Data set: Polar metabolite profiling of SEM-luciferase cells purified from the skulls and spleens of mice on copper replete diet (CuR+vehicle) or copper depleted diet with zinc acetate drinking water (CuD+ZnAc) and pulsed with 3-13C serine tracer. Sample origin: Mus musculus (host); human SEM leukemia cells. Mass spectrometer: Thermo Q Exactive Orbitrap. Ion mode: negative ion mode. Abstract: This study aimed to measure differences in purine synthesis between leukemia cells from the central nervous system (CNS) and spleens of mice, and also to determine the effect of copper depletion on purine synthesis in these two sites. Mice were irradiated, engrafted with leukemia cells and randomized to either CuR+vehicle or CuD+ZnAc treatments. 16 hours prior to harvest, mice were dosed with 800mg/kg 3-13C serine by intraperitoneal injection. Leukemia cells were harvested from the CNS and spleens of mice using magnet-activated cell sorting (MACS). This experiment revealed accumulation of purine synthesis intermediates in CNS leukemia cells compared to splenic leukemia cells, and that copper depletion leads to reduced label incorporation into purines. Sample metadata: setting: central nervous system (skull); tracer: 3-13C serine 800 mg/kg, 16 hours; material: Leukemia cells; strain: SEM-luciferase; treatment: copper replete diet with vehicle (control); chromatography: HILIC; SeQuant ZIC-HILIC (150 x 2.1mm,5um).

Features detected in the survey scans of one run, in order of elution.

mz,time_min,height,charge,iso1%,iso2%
689.060,10.27,4.7e5,-,-,-
521.061,10.27,2.4e5,-,-,-
377.014,10.29,2.0e6,1,15,-
289.034,10.29,1.3e6,-,-,-
156.997,10.29,3.7e5,-,-,-
476.074,10.29,3.7e5,-,-,-
187.062,10.29,2.7e5,-,-,-
149.010,10.29,2.4e5,-,-,-
423.079,10.29,2.0e5,-,-,-
112.988,10.31,1.8e6,-,-,-
625.953,10.31,1.3e6,-,-,-
477.071,10.31,1.1e6,-,-,-
264.475,10.31,6.6e5,-,-,-
247.047,10.31,5.3e5,-,-,-
744.989,10.31,4.8e5,-,-,-
86.025,10.31,3.8e5,-,-,-
409.033,10.31,2.6e5,-,-,-
138.002,10.31,2.3e5,-,-,-
88.988,10.33,1.6e6,-,-,-
535.039,10.33,1.1e6,-,-,-
319.045,10.33,1.1e6,-,-,-
197.979,10.33,1.0e6,-,-,-
153.991,10.33,6.2e5,-,-,-
533.207,10.33,4.5e5,-,-,-
668.993,10.33,3.7e5,-,-,-
416.042,10.33,3.5e5,-,-,-
227.203,10.33,3.5e5,-,-,-
653.078,10.33,3.4e5,-,-,-
547.223,10.33,2.9e5,-,-,-
853.057,10.33,2.8e5,-,-,-
277.145,10.33,2.3e5,-,-,-
198.005,10.33,2.2e5,-,-,-
641.922,10.33,2.1e5,-,-,-
527.957,10.35,1.8e6,1,41,29
158.926,10.35,1.5e6,-,-,-
135.072,10.35,4.9e5,-,-,-
281.465,10.35,4.6e5,-,-,-
392.905,10.35,4.5e5,-,-,-
154.051,10.35,4.5e5,-,-,-
158.922,10.35,3.6e5,-,-,-
226.997,10.35,3.0e5,-,-,-
312.465,10.35,2.6e5,-,-,-
570.967,10.35,2.5e5,-,-,-
237.125,10.35,2.3e5,-,-,-
144.997,10.35,2.2e5,-,-,-
104.036,10.35,2.1e5,-,-,-
217.036,10.37,2.7e6,1,12,-
252.491,10.37,2.5e6,2,24,-
516.975,10.37,1.7e6,2,47,-
285.050,10.37,1.6e6,-,-,-
284.979,10.37,8.2e5,-,-,-
558.914,10.37,7.7e5,-,-,-
437.020,10.37,7.2e5,-,-,-
326.975,10.37,5.4e5,-,-,-
532.449,10.37,4.8e5,-,-,-
126.500,10.37,4.3e5,-,-,-
933.023,10.37,3.7e5,-,-,-
280.950,10.37,3.6e5,-,-,-
438.984,10.37,3.5e5,-,-,-
561.911,10.37,3.5e5,-,-,-
91.022,10.37,3.1e5,-,-,-
128.010,10.37,3.0e5,-,-,-
267.015,10.37,2.8e5,-,-,-
304.992,10.37,2.3e5,-,-,-
527.973,10.39,4.2e6,1,24,8
603.968,10.39,2.7e6,1,28,15
456.994,10.39,1.6e6,1,21,-
307.049,10.39,1.1e6,-,-,-
278.953,10.39,9.7e5,-,-,-
157.012,10.39,9.6e5,-,-,-
279.054,10.39,9.6e5,-,-,-
304.983,10.39,7.6e5,-,-,-
602.989,10.39,6.6e5,-,-,-
290.969,10.39,6.6e5,-,-,-
153.992,10.39,5.7e5,-,-,-
78.958,10.39,4.9e5,-,-,-
139.004,10.39,4.7e5,-,-,-
156.031,10.39,4.4e5,-,-,-
89.006,10.39,3.5e5,-,-,-
143.108,10.39,3.4e5,-,-,-
184.002,10.39,3.4e5,-,-,-
280.451,10.39,3.3e5,-,-,-
524.000,10.39,3.0e5,-,-,-
448.006,10.39,2.7e5,-,-,-
105.758,10.39,2.6e5,-,-,-
310.990,10.39,2.4e5,-,-,-
166.052,10.39,2.2e5,-,-,-
587.981,10.39,2.1e5,-,-,-
346.057,10.41,2.8e6,1,27,-
415.038,10.41,2.3e6,-,-,-
735.997,10.41,6.8e5,-,-,-
115.040,10.41,3.1e5,-,-,-
562.909,10.41,2.8e5,-,-,-
306.053,10.41,2.8e5,-,-,-
225.041,10.41,2.4e5,-,-,-
278.058,10.41,2.0e5,-,-,-
175.062,10.41,1.9e5,-,-,-
271.465,10.43,5.0e5,-,-,-
195.052,10.43,4.9e5,-,-,-
543.943,10.43,4.4e5,-,-,-
134.988,10.43,4.1e5,-,-,-
294.180,10.43,2.6e5,-,-,-
145.062,10.43,2.1e5,-,-,-
298.157,10.43,2.0e5,-,-,-
135.025,10.44,1.6e6,-,-,-
135.051,10.44,6.5e5,-,-,-
521.061,10.44,1.8e5,-,-,-
108.046,10.44,1.6e5,-,-,-
228.997,10.46,1.3e6,-,-,-
519.192,10.46,4.4e5,-,-,-
187.025,10.46,3.8e5,-,-,-
170.959,10.48,1.3e6,-,-,-
103.004,10.48,1.1e6,-,-,-
453.022,10.48,4.6e5,-,-,-
96.971,10.48,3.6e5,-,-,-
311.063,10.48,3.0e5,-,-,-
685.012,10.48,2.7e5,-,-,-
113.000,10.48,2.3e5,-,-,-
280.037,10.48,1.9e5,-,-,-
189.052,10.50,7.8e5,-,-,-
469.972,10.50,5.5e5,-,-,-
732.052,10.50,4.0e5,-,-,-
365.522,10.50,3.2e5,-,-,-
368.010,10.50,3.1e5,-,-,-
265.149,10.50,3.0e5,-,-,-
224.057,10.50,2.3e5,-,-,-
177.020,10.50,2.0e5,-,-,-
417.023,10.52,1.3e6,-,-,-
243.015,10.52,7.7e5,-,-,-
327.182,10.52,2.0e5,-,-,-
183.007,10.52,1.8e5,-,-,-
175.036,10.54,8.2e5,-,-,-
909.997,10.54,7.8e5,1,33,-
522.043,10.54,6.0e5,-,-,-
216.952,10.54,3.8e5,-,-,-
173.046,10.54,3.2e5,-,-,-
173.082,10.54,2.7e5,-,-,-
95.014,10.54,2.2e5,-,-,-
379.034,10.56,4.1e6,1,13,-
289.116,10.56,1.6e6,-,-,-
587.033,10.56,1.2e6,1,19,-
483.045,10.56,6.3e5,-,-,-
283.024,10.56,4.4e5,-,-,-
869.053,10.56,3.7e5,-,-,-
969.057,10.56,2.6e5,-,-,-
146.018,10.56,2.5e5,-,-,-
217.960,10.56,2.4e5,-,-,-
248.941,10.56,2.2e5,-,-,-
139.023,10.56,2.2e5,-,-,-
313.166,10.56,1.9e5,-,-,-
928.110,10.56,1.7e5,-,-,-
323.030,10.58,3.9e6,1,18,-
197.978,10.58,1.2e6,-,-,-
378.038,10.58,1.1e6,-,-,-
362.043,10.58,8.2e5,-,-,-
807.003,10.58,4.6e5,-,-,-
384.034,10.58,4.2e5,-,-,-
226.182,10.58,2.8e5,-,-,-
181.024,10.58,2.3e5,-,-,-
189.041,10.58,1.8e5,-,-,-
183.031,10.58,1.4e5,-,-,-
363.039,10.60,3.9e6,1,13,-
175.036,10.60,3.7e6,-,-,-
424.979,10.60,1.5e6,-,-,-
570.075,10.60,5.2e5,-,-,-
500.974,10.60,4.6e5,-,-,-
460.029,10.60,4.4e5,-,-,-
282.085,10.60,3.5e5,-,-,-
766.059,10.60,3.3e5,-,-,-
395.029,10.60,3.2e5,-,-,-
144.997,10.60,2.3e5,-,-,-
163.062,10.60,2.3e5,-,-,-
180.031,10.60,2.1e5,-,-,-
240.052,10.60,1.8e5,-,-,-
80.965,10.62,2.2e6,-,-,-
280.024,10.62,3.7e5,-,-,-
522.955,10.62,3.4e5,-,-,-
371.540,10.62,2.8e5,-,-,-
171.140,10.62,1.8e5,-,-,-
221.155,10.62,1.6e5,-,-,-
116.007,10.62,1.5e5,-,-,-
308.979,10.64,2.3e6,1,10,-
359.991,10.64,1.1e6,-,-,-
180.522,10.64,1.0e6,-,-,-
200.994,10.64,8.1e5,-,-,-
229.013,10.64,4.1e5,-,-,-
449.037,10.64,3.4e5,-,-,-
364.083,10.64,2.5e5,-,-,-
257.031,10.64,2.4e5,-,-,-
197.971,10.64,2.3e5,-,-,-
229.036,10.64,1.9e5,-,-,-
104.036,10.64,1.4e5,-,-,-
536.070,10.66,4.7e5,-,-,-
229.987,10.66,2.7e5,-,-,-
409.033,10.66,2.3e5,-,-,-
462.063,10.66,1.7e5,-,-,-
309.048,10.67,1.1e6,-,-,-
211.002,10.67,1.0e6,-,-,-
362.995,10.67,5.6e5,-,-,-
333.020,10.67,4.1e5,-,-,-
424.077,10.67,3.4e5,-,-,-
182.976,10.67,3.2e5,-,-,-
210.983,10.67,2.8e5,-,-,-
171.103,10.67,2.4e5,-,-,-
299.881,10.67,2.2e5,-,-,-
338.990,10.67,2.1e5,-,-,-
143.072,10.67,2.0e5,-,-,-
603.991,10.67,1.8e5,-,-,-
146.025,10.67,1.5e5,-,-,-
372.005,10.69,8.4e5,-,-,-
272.001,10.69,5.1e5,-,-,-
158.010,10.69,3.1e5,-,-,-
164.036,10.69,2.5e5,-,-,-
197.019,10.69,2.5e5,-,-,-
399.044,10.69,2.3e5,-,-,-
216.929,10.69,2.3e5,-,-,-
254.992,10.69,2.2e5,-,-,-
164.018,10.69,2.1e5,-,-,-
294.996,10.69,2.1e5,-,-,-
163.077,10.69,1.5e5,-,-,-
98.974,10.69,1.4e5,-,-,-
127.004,10.71,3.3e6,-,-,-
203.104,10.71,1.1e6,-,-,-
353.010,10.71,8.5e5,-,-,-
424.043,10.71,6.4e5,-,-,-
198.000,10.71,4.7e5,-,-,-
744.088,10.71,2.6e5,-,-,-
426.043,10.71,2.4e5,-,-,-
868.300,10.73,2.7e5,-,-,-
281.052,10.73,2.7e5,-,-,-
383.048,10.73,2.6e5,-,-,-
335.044,10.73,2.4e5,-,-,-
82.030,10.75,2.5e5,-,-,-
106.023,10.75,2.4e5,-,-,-
232.041,10.75,1.9e5,-,-,-
317.148,10.75,1.8e5,-,-,-
261.967,10.77,8.5e5,-,-,-
172.959,10.77,7.1e5,-,-,-
353.053,10.77,4.2e5,-,-,-
186.047,10.77,4.1e5,-,-,-
767.252,10.77,2.9e5,-,-,-
173.082,10.77,2.3e5,-,-,-
277.145,10.77,2.0e5,-,-,-
127.004,10.79,3.1e6,-,-,-
259.023,10.79,1.3e6,-,-,-
461.059,10.79,6.4e5,-,-,-
299.042,10.79,3.8e5,-,-,-
293.052,10.79,3.4e5,-,-,-
263.042,10.79,3.1e5,-,-,-
492.944,10.79,2.9e5,-,-,-
130.051,10.79,2.6e5,-,-,-
130.088,10.79,2.4e5,-,-,-
395.084,10.79,2.0e5,-,-,-
155.036,10.79,1.7e5,-,-,-
123.996,10.79,1.5e5,-,-,-
135.051,10.81,8.3e5,-,-,-
153.991,10.81,7.4e5,-,-,-
379.090,10.81,5.9e5,-,-,-
241.060,10.81,5.6e5,-,-,-
451.075,10.81,5.6e5,-,-,-
175.018,10.81,4.2e5,-,-,-
145.062,10.81,2.3e5,-,-,-
331.073,10.81,2.3e5,-,-,-
471.079,10.81,2.1e5,-,-,-
125.901,10.81,2.0e5,-,-,-
237.125,10.81,1.9e5,-,-,-
221.031,10.81,1.7e5,-,-,-
285.208,10.81,1.4e5,-,-,-
168.985,10.83,6.5e5,-,-,-
159.067,10.83,2.0e5,-,-,-
207.052,10.83,1.4e5,-,-,-
357.048,10.85,4.4e5,-,-,-
80.012,10.85,2.9e5,-,-,-
343.025,10.85,2.8e5,-,-,-
135.971,10.85,2.5e5,-,-,-
82.996,10.85,1.8e5,-,-,-
423.079,10.85,1.8e5,-,-,-
107.000,10.85,1.7e5,-,-,-
203.020,10.85,1.6e5,-,-,-
213.078,10.85,1.3e5,-,-,-
341.074,10.87,2.6e6,1,13,-
425.083,10.87,2.2e6,1,17,12
286.920,10.87,1.8e6,-,-,-
245.031,10.87,1.6e6,1,12,-
539.071,10.87,3.6e5,-,-,-
368.057,10.87,3.1e5,-,-,-
461.905,10.87,2.7e5,-,-,-
136.054,10.87,2.4e5,-,-,-
237.026,10.87,2.4e5,-,-,-
465.090,10.87,2.2e5,-,-,-
167.035,10.87,1.7e5,-,-,-
293.016,10.87,1.5e5,-,-,-
335.008,10.89,3.5e6,1,9,-
197.979,10.89,1.5e6,-,-,-
429.090,10.89,6.9e5,-,-,-
742.073,10.89,6.5e5,1,54,-
246.991,10.89,4.0e5,-,-,-
302.021,10.89,3.3e5,-,-,-
206.031,10.89,2.3e5,-,-,-
240.052,10.89,2.0e5,-,-,-
144.067,10.89,1.9e5,-,-,-
130.999,10.89,1.7e5,-,-,-
189.005,10.89,1.2e5,-,-,-
303.018,10.91,1.3e6,-,-,-
319.013,10.91,8.6e5,-,-,-
189.041,10.91,2.6e5,-,-,-
157.088,10.91,2.2e5,-,-,-
318.096,10.91,2.2e5,-,-,-
160.026,10.91,1.7e5,-,-,-
298.158,10.91,1.4e5,-,-,-
341.110,10.91,1.2e5,-,-,-
275.042,10.93,8.4e5,-,-,-
275.089,10.93,7.8e5,-,-,-
85.005,10.93,7.2e5,-,-,-
337.023,10.93,4.8e5,-,-,-
349.056,10.93,3.2e5,-,-,-
263.022,10.93,3.0e5,-,-,-
163.062,10.93,2.7e5,-,-,-
291.018,10.93,2.5e5,-,-,-
187.062,10.93,2.4e5,-,-,-
91.030,10.93,2.0e5,-,-,-
243.975,10.93,1.6e5,-,-,-
367.054,10.94,1.9e6,-,-,-
334.012,10.94,8.6e5,-,-,-
149.010,10.94,8.4e5,-,-,-
295.032,10.94,6.1e5,-,-,-
318.016,10.94,3.4e5,-,-,-
183.030,10.94,2.6e5,-,-,-
116.960,10.94,1.9e5,-,-,-
241.036,10.94,1.9e5,-,-,-
102.020,10.94,1.8e5,-,-,-
185.046,10.94,1.6e5,-,-,-
266.090,10.94,1.4e5,-,-,-
82.961,10.94,1.3e5,-,-,-
309.508,10.96,3.1e5,-,-,-
180.031,10.96,1.8e5,-,-,-
135.036,10.98,3.3e5,-,-,-
281.250,10.98,2.5e5,-,-,-
185.970,10.98,2.0e5,-,-,-
94.993,10.98,1.8e5,-,-,-
337.332,10.98,1.8e5,-,-,-
169.051,10.98,1.4e5,-,-,-
303.084,11.00,1.1e6,1,17,-
285.074,11.00,3.4e5,-,-,-
170.010,11.00,3.1e5,-,-,-
187.025,11.00,2.5e5,-,-,-
249.062,11.00,2.4e5,-,-,-
101.036,11.00,2.0e5,-,-,-
124.004,11.00,1.7e5,-,-,-
499.989,11.00,1.7e5,-,-,-
139.041,11.00,1.5e5,-,-,-
96.985,11.00,1.4e5,-,-,-
425.096,11.00,1.3e5,-,-,-
288.132,11.00,1.3e5,-,-,-
265.057,11.02,7.2e5,-,-,-
385.064,11.02,2.7e5,-,-,-
130.999,11.02,2.0e5,-,-,-
393.069,11.02,1.3e5,-,-,-
138.971,11.02,1.2e5,-,-,-
88.988,11.04,3.0e6,-,-,-
322.046,11.04,1.6e6,-,-,-
288.918,11.04,9.6e5,-,-,-
313.021,11.04,4.4e5,-,-,-
213.041,11.04,4.3e5,-,-,-
197.911,11.04,3.6e5,-,-,-
201.005,11.04,3.5e5,-,-,-
206.968,11.04,2.7e5,-,-,-
295.068,11.04,2.4e5,-,-,-
203.057,11.04,2.0e5,-,-,-
580.960,11.04,1.8e5,-,-,-
128.011,11.04,1.8e5,-,-,-
199.025,11.04,1.3e5,-,-,-
380.017,11.06,1.9e6,1,11,-
285.026,11.06,8.6e5,-,-,-
423.995,11.06,6.7e5,-,-,-
343.033,11.06,5.6e5,-,-,-
235.047,11.06,4.7e5,-,-,-
408.061,11.06,4.3e5,-,-,-
505.066,11.06,3.3e5,-,-,-
377.015,11.06,2.4e5,-,-,-
195.031,11.06,2.1e5,-,-,-
513.092,11.06,2.0e5,-,-,-
214.001,11.06,1.9e5,-,-,-
171.140,11.06,1.4e5,-,-,-
426.071,11.08,7.5e5,-,-,-
231.052,11.08,2.8e5,-,-,-
129.056,11.08,2.5e5,-,-,-
139.023,11.08,1.8e5,-,-,-
175.062,11.08,1.8e5,-,-,-
219.052,11.08,1.8e5,-,-,-
351.058,11.08,1.7e5,-,-,-
167.035,11.08,1.7e5,-,-,-
87.045,11.08,1.6e5,-,-,-
477.071,11.10,6.3e5,-,-,-
459.907,11.10,4.4e5,-,-,-
541.087,11.10,3.2e5,-,-,-
365.038,11.12,7.5e5,-,-,-
339.058,11.12,4.6e5,-,-,-
375.039,11.12,2.5e5,-,-,-
229.036,11.12,2.0e5,-,-,-
